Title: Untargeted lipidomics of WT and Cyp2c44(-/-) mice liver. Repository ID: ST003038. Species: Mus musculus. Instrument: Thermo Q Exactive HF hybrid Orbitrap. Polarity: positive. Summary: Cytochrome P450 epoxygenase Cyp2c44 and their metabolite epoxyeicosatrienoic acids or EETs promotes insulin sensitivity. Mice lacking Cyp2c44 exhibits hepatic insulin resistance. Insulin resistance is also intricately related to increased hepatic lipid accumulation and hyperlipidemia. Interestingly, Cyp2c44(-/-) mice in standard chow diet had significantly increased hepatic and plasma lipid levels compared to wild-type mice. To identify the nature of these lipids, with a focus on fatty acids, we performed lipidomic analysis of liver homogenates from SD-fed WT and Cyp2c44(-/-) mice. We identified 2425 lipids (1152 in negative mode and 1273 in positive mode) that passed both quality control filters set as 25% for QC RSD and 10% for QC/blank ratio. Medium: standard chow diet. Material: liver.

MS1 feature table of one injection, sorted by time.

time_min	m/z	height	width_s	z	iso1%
3.18	327.2531	2.8e6	13	1	16
3.20	311.2581	1.3e6	13	-	-
3.20	369.2998	9.3e5	13	-	-
3.21	304.3000	3.2e6	10	1	21
3.21	317.2112	1.1e6	10	1	26
3.21	325.1436	8.9e5	6	-	-
3.25	566.3237	2.0e6	8	1	32
3.25	293.2112	1.3e6	19	1	22
3.27	458.3472	9.4e5	24	1	27
3.31	570.2827	4.3e6	8	1	34
3.31	353.2686	1.2e6	48	-	-
3.37	518.3243	1.7e6	7	-	-
3.37	524.2761	1.2e6	8	1	31
3.37	247.1690	1.2e6	7	-	-
3.37	348.2381	1.1e6	9	-	-
3.37	394.2437	1.1e6	26	-	-
3.37	411.2738	9.1e5	84	-	-
3.39	221.1173	7.8e6	8	1	13
3.39	452.3214	4.1e6	7	1	28
3.39	277.1799	3.2e6	8	1	17
3.39	315.1356	1.5e6	7	1	23
3.39	203.1064	1.5e6	8	-	-
3.39	457.2773	1.2e6	7	-	-
3.39	314.2324	9.6e5	9	-	-
3.40	500.2765	5.6e6	7	1	27
3.40	273.2285	2.7e6	82	-	-
3.42	298.2740	2.7e6	9	1	20
3.44	255.2319	1.8e6	11	1	18
3.44	621.3044	9.6e5	8	1	38
3.46	638.3312	2.3e6	7	1	36
3.48	302.3054	4.1e6	11	1	20
3.48	546.2819	1.7e6	8	1	32
3.50	301.2162	1.3e6	11	-	-
3.52	542.3233	4.3e6	8	1	30
3.52	360.1806	4.0e6	11	1	21
3.52	343.1540	3.7e6	11	1	21
3.52	319.2268	2.6e6	9	1	22
3.54	570.2826	2.4e6	8	1	30
3.54	352.2480	2.1e6	8	1	25
3.59	267.2319	4.1e6	16	1	18
3.59	341.2688	9.9e5	13	-	-
3.61	372.3108	9.2e6	12	1	24
3.61	310.2013	7.7e6	7	1	19
3.61	355.2843	6.2e6	12	1	20
3.61	358.2951	3.1e6	11	1	21
3.61	377.2661	2.2e6	11	1	21
3.61	428.3366	1.6e6	49	1	27
3.61	370.2583	1.5e6	7	-	-
3.61	277.1798	1.5e6	9	-	-
3.61	323.2582	1.0e6	25	-	-
3.61	393.2412	1.0e6	9	-	-
3.63	500.2764	3.1e6	8	1	28
3.63	325.2739	2.1e6	8	1	19
3.63	427.2688	1.9e6	16	1	24
3.63	237.1122	1.0e6	8	-	-
3.66	384.3105	2.0e6	14	1	20
3.66	367.2843	1.6e6	9	1	24
3.68	309.2789	3.8e6	8	1	22
3.68	327.2896	1.1e6	8	-	-
3.68	291.2683	1.1e6	8	-	-
3.68	267.1954	9.3e5	17	-	-
3.70	638.3313	8.9e5	8	1	37
3.72	369.2272	2.3e6	11	1	21
3.72	398.3263	2.2e6	10	1	28
3.72	313.1436	1.8e6	7	1	22
3.72	402.3213	9.6e5	20	-	-
3.74	330.2640	2.0e6	13	1	18
3.74	476.2792	1.3e6	6	-	-
3.74	546.2822	9.4e5	8	1	30
3.74	381.2999	9.1e5	11	-	-
3.76	267.1721	6.1e6	10	1	12
3.76	203.1794	1.1e6	7	-	-
3.79	468.3082	7.1e6	7	1	28
3.79	343.2268	3.4e6	7	1	26
3.79	360.2743	1.1e6	30	-	-
3.81	388.3209	1.3e6	8	-	-
3.83	494.3236	7.2e6	7	1	28
3.83	279.2319	5.0e6	13	1	21
3.83	319.2266	1.6e6	10	1	21
3.85	434.2361	4.1e6	7	1	26
3.85	451.2618	2.0e6	7	1	27
3.87	327.2319	3.2e6	8	1	23
3.87	340.2305	9.2e5	7	-	-
3.90	342.3001	5.4e6	9	1	23
3.90	303.2317	4.7e6	9	-	-
3.90	314.3052	3.9e6	7	1	20
3.90	325.2736	1.8e6	20	1	20
3.90	317.2091	1.4e6	5	-	-
3.90	325.2372	1.1e6	8	-	-
3.92	277.2160	2.4e6	6	1	21
3.92	370.2579	9.7e5	9	-	-
3.94	886.5558	9.7e5	4	-	-
3.96	606.2949	5.1e6	7	1	32
4.00	412.2516	1.9e6	7	1	25
4.00	429.2771	9.1e5	5	-	-
4.02	302.2688	1.1e6	6	-	-
4.03	344.2793	2.1e6	9	1	21
4.03	388.2513	1.8e6	5	-	-
4.03	299.2580	1.5e6	7	-	-
4.03	405.2781	1.3e6	5	1	41
4.03	281.2474	8.9e5	10	-	-
4.05	279.1590	7.5e6	6	1	19
4.05	360.3106	4.9e6	7	1	21
4.05	364.3208	2.9e6	6	1	25
4.05	285.2211	2.4e6	6	1	19
4.05	378.2484	2.0e6	6	-	-
4.05	361.2219	1.4e6	5	-	-
4.05	664.4634	1.1e6	5	-	-
4.05	261.2285	1.0e6	50	-	-
4.07	203.2231	3.1e6	54	1	11
4.07	620.4382	1.3e6	5	1	39
4.09	385.2731	3.3e6	7	1	29
4.09	548.2736	2.8e6	7	1	30
4.10	314.3051	4.2e6	7	1	19
4.10	472.3415	1.7e6	5	1	33
4.10	1019.6102	1.5e6	5	1	67
4.12	374.2897	1.9e6	13	1	27
4.12	354.2998	1.9e6	6	-	-
4.12	576.4109	1.4e6	5	-	-
4.12	516.3040	1.2e6	5	-	-
4.12	554.3224	1.2e6	5	-	-
4.14	295.2265	7.8e6	6	1	20
4.14	1069.6243	6.2e6	4	1	68
4.14	277.2160	1.7e6	8	-	-
4.14	1037.6568	1.4e6	5	1	65
4.14	544.1084	9.3e5	5	-	-
4.16	566.3214	7.6e6	7	1	34
4.16	1087.6714	7.4e6	7	1	59
4.16	582.2950	2.6e6	7	1	29
4.16	1093.6241	2.3e6	5	1	62
4.16	532.3841	1.4e6	5	1	26
4.17	1111.6711	8.7e6	5	1	64
4.17	1135.6709	3.1e6	4	1	76
4.17	606.2951	2.1e6	7	1	36
4.17	442.3521	1.6e6	24	-	-
4.17	584.3708	8.6e5	7	-	-
4.19	590.3210	7.6e6	5	1	33
4.19	337.2734	4.3e6	12	1	20
4.19	325.2371	1.9e6	11	1	22
4.19	488.3577	1.3e6	6	1	23
4.19	342.2634	9.5e5	6	-	-
4.21	1063.6721	2.7e6	4	1	64
4.21	444.3311	1.3e6	6	-	-
4.21	414.3208	1.1e6	35	1	28
4.23	512.3358	8.8e5	6	-	-
4.25	452.2763	9.8e6	7	1	23
4.25	558.2948	3.9e6	6	1	32
4.25	523.2887	1.9e6	6	-	-
4.25	517.4142	1.8e6	4	-	-
4.25	862.5579	9.8e5	8	-	-
4.25	482.3233	9.2e5	6	1	25
4.27	520.5652	1.4e6	6	-	-
4.27	517.3898	1.1e6	4	-	-
4.27	523.3142	1.1e6	6	-	-
4.29	1045.6255	7.7e6	5	1	58
4.29	1021.6259	5.2e6	5	1	55
4.29	384.3467	1.7e6	7	1	20
4.29	1300.0381	9.2e5	6	-	-
4.29	1299.6999	9.1e5	6	2	86
4.30	303.2316	8.1e6	13	1	22
4.30	295.2266	6.0e6	7	1	18
4.30	1027.5788	4.9e6	7	1	57
4.30	1051.5787	3.6e6	5	1	57
4.30	448.3406	3.3e6	5	1	27
4.30	1003.5784	1.6e6	5	1	58
4.30	361.2732	1.6e6	7	-	-
4.32	548.2729	1.5e6	8	1	22
4.32	524.2739	1.0e6	7	-	-
4.34	578.3460	8.9e5	11	1	38
4.36	414.3363	6.3e6	6	1	32
4.36	458.3837	1.8e6	9	1	33
4.38	314.2688	1.4e6	8	-	-
4.38	582.2950	1.2e6	4	-	-
4.38	318.3003	9.0e5	12	-	-
4.39	566.3214	4.6e6	6	1	34
4.39	1087.6717	1.4e6	4	-	-
4.41	340.3209	8.1e6	11	1	21
4.41	424.3417	6.2e6	7	1	25
4.41	367.2841	1.3e6	12	1	24
4.41	500.2735	9.9e5	5	-	-
4.43	321.2788	1.3e6	7	-	-
4.45	332.3313	4.0e6	5	1	24
4.48	342.2636	1.5e6	6	1	19
4.50	1003.5786	1.2e6	4	-	-
4.50	281.2475	1.0e6	10	-	-
4.50	524.2735	8.8e5	7	-	-
4.52	542.3204	8.9e6	5	1	32
4.52	1039.6727	8.1e6	4	1	60
4.52	1021.6258	3.7e6	4	1	62
4.52	558.2950	2.9e6	5	1	30
4.54	285.2211	4.5e6	7	1	22
4.54	338.2683	1.1e6	5	-	-
4.56	369.2997	3.8e6	7	1	20
4.56	386.3263	1.7e6	11	1	26
4.56	412.3412	1.7e6	11	1	25
4.56	508.3393	1.5e6	7	-	-
4.56	353.3049	9.8e5	12	-	-
4.56	351.2892	9.4e5	8	-	-
4.56	307.2266	8.8e5	8	-	-
4.58	411.3466	1.1e6	8	-	-
